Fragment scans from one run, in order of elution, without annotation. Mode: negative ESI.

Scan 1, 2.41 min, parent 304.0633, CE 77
major, above 50% of base peak: 67.1451, 72.4657, 95.7169, 155.8973

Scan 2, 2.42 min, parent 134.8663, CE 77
major, above 50% of base peak: 134.8656
moderate, 15-50%: 92.0256
minor, below 15%: 65.0148, 66.0099, 99.9261

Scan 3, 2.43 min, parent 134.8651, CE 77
major, above 50% of base peak: 134.8656
minor, below 15%: 65.0148, 66.0098, 92.0255, 99.9260

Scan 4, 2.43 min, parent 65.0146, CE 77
major, above 50% of base peak: 65.0146
minor, below 15%: 41.5754

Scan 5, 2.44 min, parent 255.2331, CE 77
major, above 50% of base peak: 255.2332
minor, below 15%: 190.9862

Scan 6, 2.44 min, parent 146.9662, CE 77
major, above 50% of base peak: 61.9885
minor, below 15%: 40.0473, 60.7559, 68.2000, 71.4524, 95.1452, 95.5856, 109.1565

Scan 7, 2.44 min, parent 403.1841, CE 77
major, above 50% of base peak: 61.9885
moderate, 15-50%: 56.6322, 58.5114, 117.3464, 123.5610, 340.1852

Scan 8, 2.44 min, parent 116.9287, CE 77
major, above 50% of base peak: 116.9287
moderate, 15-50%: 99.9258
minor, below 15%: 75.0110

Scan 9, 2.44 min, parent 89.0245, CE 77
major, above 50% of base peak: 89.0245
moderate, 15-50%: 43.0191, 59.0140
minor, below 15%: 42.9286, 58.9153

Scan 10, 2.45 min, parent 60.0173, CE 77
major, above 50% of base peak: 60.0173

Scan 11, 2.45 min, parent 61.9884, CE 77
major, above 50% of base peak: 61.9885
minor, below 15%: 45.9935

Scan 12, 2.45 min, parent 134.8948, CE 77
major, above 50% of base peak: 92.0255, 134.8943
moderate, 15-50%: 65.0145
minor, below 15%: 64.0069, 66.0100, 99.9261, 103.0920

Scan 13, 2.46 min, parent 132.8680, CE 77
major, above 50% of base peak: 132.8681
minor, below 15%: 106.0416

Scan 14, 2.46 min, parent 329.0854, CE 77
major, above 50% of base peak: 61.9886, 64.7767, 100.2327, 120.8933, 257.7946

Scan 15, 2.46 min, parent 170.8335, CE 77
major, above 50% of base peak: 170.8331
moderate, 15-50%: 42.5711, 57.3097, 60.7739, 61.9799, 90.6755, 95.5862, 150.2123

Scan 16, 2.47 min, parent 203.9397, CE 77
major, above 50% of base peak: 106.0411
minor, below 15%: 52.0741, 137.1097, 139.7645, 149.4352

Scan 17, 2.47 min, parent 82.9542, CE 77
major, above 50% of base peak: 82.9543
moderate, 15-50%: 41.0146
minor, below 15%: 40.0193, 41.9986, 66.9595

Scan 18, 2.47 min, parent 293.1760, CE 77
major, above 50% of base peak: 220.1469, 221.1548, 236.1053
minor, below 15%: 50.0517, 59.0692, 71.0141, 79.9580, 83.8877, 96.9604, 133.0651, 177.0919, 192.1161, 193.1600, 214.9113, 221.1304, 236.1334, 274.8819, 293.1791

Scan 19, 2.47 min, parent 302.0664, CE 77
major, above 50% of base peak: 70.0491, 164.0048

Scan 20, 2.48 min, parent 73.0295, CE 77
major, above 50% of base peak: 73.0296
minor, below 15%: 60.8415

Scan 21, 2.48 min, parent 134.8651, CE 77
major, above 50% of base peak: 134.8657
moderate, 15-50%: 92.0256
minor, below 15%: 65.0147, 66.0099, 99.9262

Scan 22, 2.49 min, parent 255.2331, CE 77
major, above 50% of base peak: 255.2332
minor, below 15%: 99.8996

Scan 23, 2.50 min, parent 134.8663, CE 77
major, above 50% of base peak: 134.8657
moderate, 15-50%: 92.0256
minor, below 15%: 44.0540, 44.0586, 51.0404, 65.0147, 66.0099, 80.9655, 99.9258

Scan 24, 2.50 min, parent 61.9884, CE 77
major, above 50% of base peak: 61.9885
minor, below 15%: 45.9935

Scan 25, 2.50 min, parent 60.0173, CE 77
major, above 50% of base peak: 60.0173

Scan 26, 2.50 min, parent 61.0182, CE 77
major, above 50% of base peak: 61.0182

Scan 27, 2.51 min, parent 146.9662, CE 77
major, above 50% of base peak: 61.9885
minor, below 15%: 45.9938, 53.1964, 60.7802, 65.8361, 101.8358, 113.9519

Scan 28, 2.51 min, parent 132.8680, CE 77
major, above 50% of base peak: 132.8681
minor, below 15%: 65.0148

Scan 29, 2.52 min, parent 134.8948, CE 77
major, above 50% of base peak: 92.0256, 134.8945
moderate, 15-50%: 65.0147
minor, below 15%: 66.0099, 76.9091, 80.9654, 99.9257

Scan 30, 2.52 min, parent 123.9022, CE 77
major, above 50% of base peak: 123.9022
moderate, 15-50%: 41.0146
minor, below 15%: 53.0254, 82.0302, 82.0412

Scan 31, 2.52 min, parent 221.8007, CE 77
major, above 50% of base peak: 123.9021
moderate, 15-50%: 221.8020
minor, below 15%: 50.5098, 50.7855, 50.8391, 54.5466, 94.1869, 95.1946, 171.5155, 173.2473, 210.3609

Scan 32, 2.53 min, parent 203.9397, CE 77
major, above 50% of base peak: 106.0412
minor, below 15%: 48.9014, 49.8344, 79.2820, 84.4503, 95.3380, 197.7647

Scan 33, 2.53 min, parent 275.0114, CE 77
major, above 50% of base peak: 106.0413
minor, below 15%: 51.4860, 142.6589, 147.6927, 170.6620, 275.0118

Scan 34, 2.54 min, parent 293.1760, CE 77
major, above 50% of base peak: 220.1470, 221.1549, 236.1055
minor, below 15%: 66.0814, 71.0140, 96.9605, 192.1163, 193.1598, 218.0957, 230.1057, 274.8822, 293.1791

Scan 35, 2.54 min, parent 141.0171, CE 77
major, above 50% of base peak: 59.0140
minor, below 15%: 40.3862, 41.2272, 44.1158, 55.1409, 91.9899, 102.8009, 105.9392, 110.7003, 121.6241, 123.2795

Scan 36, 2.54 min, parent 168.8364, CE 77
major, above 50% of base peak: 168.8370
moderate, 15-50%: 42.2811, 50.8373, 61.7482, 125.8463

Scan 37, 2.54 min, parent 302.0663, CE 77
major, above 50% of base peak: 57.2470, 81.1617, 104.3138, 166.2070

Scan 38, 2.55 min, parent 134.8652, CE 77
major, above 50% of base peak: 134.8657
moderate, 15-50%: 92.0255
minor, below 15%: 65.0147, 66.0099, 80.9654, 99.9259

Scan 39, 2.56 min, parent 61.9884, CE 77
major, above 50% of base peak: 61.9885
minor, below 15%: 45.9935

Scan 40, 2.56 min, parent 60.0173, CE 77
major, above 50% of base peak: 60.0173
minor, below 15%: 59.9855

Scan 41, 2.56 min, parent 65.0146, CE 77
major, above 50% of base peak: 65.0146
minor, below 15%: 59.3228, 62.7833

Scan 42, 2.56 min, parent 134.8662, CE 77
major, above 50% of base peak: 134.8656
moderate, 15-50%: 92.0256
minor, below 15%: 41.0146, 42.9581, 65.0146, 66.0097, 80.9653, 99.9259

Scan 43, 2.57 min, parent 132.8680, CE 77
major, above 50% of base peak: 132.8680
minor, below 15%: 65.0147

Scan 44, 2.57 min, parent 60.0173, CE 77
major, above 50% of base peak: 49.8427

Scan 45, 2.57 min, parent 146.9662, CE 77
major, above 50% of base peak: 61.9884
minor, below 15%: 56.9330, 92.1000, 98.8657

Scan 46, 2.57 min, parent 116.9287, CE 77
major, above 50% of base peak: 116.9286
moderate, 15-50%: 99.9260
minor, below 15%: 90.9828, 96.8898

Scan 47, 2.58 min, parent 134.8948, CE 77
major, above 50% of base peak: 92.0255, 134.8944
moderate, 15-50%: 65.0147
minor, below 15%: 41.0145, 53.9736, 66.0098, 80.9653, 94.9653, 99.9259

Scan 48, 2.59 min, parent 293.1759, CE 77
major, above 50% of base peak: 221.1547, 236.1052
moderate, 15-50%: 220.1468
minor, below 15%: 71.0141, 96.9603, 148.0532, 192.1169, 193.1601, 218.0944, 221.1820, 249.1867, 274.8804, 293.1789

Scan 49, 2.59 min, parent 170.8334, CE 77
major, above 50% of base peak: 170.8328
minor, below 15%: 121.1399

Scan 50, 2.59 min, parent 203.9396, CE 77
major, above 50% of base peak: 106.0410
moderate, 15-50%: 51.7393, 63.0114, 66.2589, 95.6745, 116.4708, 170.7712
minor, below 15%: 80.3501, 140.0244

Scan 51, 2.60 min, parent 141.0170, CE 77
major, above 50% of base peak: 59.0139
minor, below 15%: 42.2491, 52.0299, 94.3066, 136.6350, 137.8835

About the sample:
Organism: Escherichia coli
MS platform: Thermo Orbitrap Exploris 240
Preparation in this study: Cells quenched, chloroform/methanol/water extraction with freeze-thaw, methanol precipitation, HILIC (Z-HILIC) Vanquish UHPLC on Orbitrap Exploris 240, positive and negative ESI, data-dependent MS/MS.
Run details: strain: clinical isolate; material: bacterial cell pellet; time: 2 h; dose: 4x MIC
Study: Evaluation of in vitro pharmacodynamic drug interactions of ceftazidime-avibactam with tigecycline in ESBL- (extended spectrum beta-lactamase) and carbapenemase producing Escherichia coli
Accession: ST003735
